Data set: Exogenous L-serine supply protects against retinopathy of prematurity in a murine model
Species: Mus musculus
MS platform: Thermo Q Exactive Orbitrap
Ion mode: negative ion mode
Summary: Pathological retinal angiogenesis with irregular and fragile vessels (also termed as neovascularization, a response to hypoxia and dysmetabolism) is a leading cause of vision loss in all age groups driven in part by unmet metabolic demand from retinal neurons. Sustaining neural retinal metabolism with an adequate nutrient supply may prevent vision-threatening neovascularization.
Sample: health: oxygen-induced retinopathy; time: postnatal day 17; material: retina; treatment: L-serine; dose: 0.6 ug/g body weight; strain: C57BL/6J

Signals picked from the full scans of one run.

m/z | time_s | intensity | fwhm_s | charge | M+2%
99.0187 | 256 | 5.0e4 | 59 | - | -
138.0293 | 256 | 4.3e4 | 37 | - | -
110.0233 | 256 | 2.5e4 | 33 | - | -
135.0184 | 256 | 2.2e4 | 59 | - | -
115.0498 | 256 | 1.9e4 | 51 | - | -
162.0293 | 256 | 1.9e4 | 80 | - | -
136.0137 | 256 | 1.8e4 | 71 | - | -
341.1942 | 256 | 1.7e4 | 45 | - | -
153.0290 | 256 | 1.6e4 | 46 | - | -
135.9436 | 256 | 1.3e4 | 20 | - | -
109.0029 | 256 | 1.3e4 | 54 | - | -
74.0234 | 256 | 1.3e4 | 21 | - | -
218.9834 | 257 | 3.5e4 | 30 | - | -
230.0669 | 257 | 1.7e4 | 55 | - | -
181.9724 | 257 | 1.7e4 | 15 | - | -
105.0318 | 257 | 1.5e4 | 57 | - | -
125.8984 | 257 | 1.2e4 | 12 | - | -
327.1896 | 257 | 1.2e4 | 18 | - | -
146.0431 | 259 | 5.0e4 | 25 | - | -
115.0386 | 259 | 1.5e4 | 32 | - | -
96.9587 | 260 | 3.7e4 | 20 | - | -
107.0152 | 260 | 3.5e4 | 29 | - | -
96.0441 | 260 | 1.8e4 | 53 | - | -
147.0741 | 260 | 1.7e4 | 78 | - | -
221.0666 | 260 | 1.5e4 | 9 | - | -
216.9851 | 261 | 6.9e4 | 33 | - | -
124.9899 | 261 | 4.3e4 | 16 | - | -
128.0524 | 261 | 1.3e4 | 21 | - | -
208.0092 | 263 | 3.6e4 | 22 | - | -
162.9803 | 263 | 2.9e4 | 26 | - | -
365.9795 | 263 | 2.5e4 | 24 | - | -
96.0190 | 263 | 1.5e4 | 64 | - | -
103.0288 | 263 | 1.4e4 | 56 | - | -
513.1632 | 263 | 1.3e4 | 13 | - | -
125.0535 | 263 | 1.2e4 | 46 | - | -
119.9746 | 264 | 5.6e4 | 36 | - | -
220.0635 | 264 | 4.1e4 | 34 | - | -
94.9961 | 264 | 2.7e4 | 17 | - | -
282.2506 | 264 | 2.4e4 | 64 | - | -
153.9799 | 264 | 2.3e4 | 17 | - | -
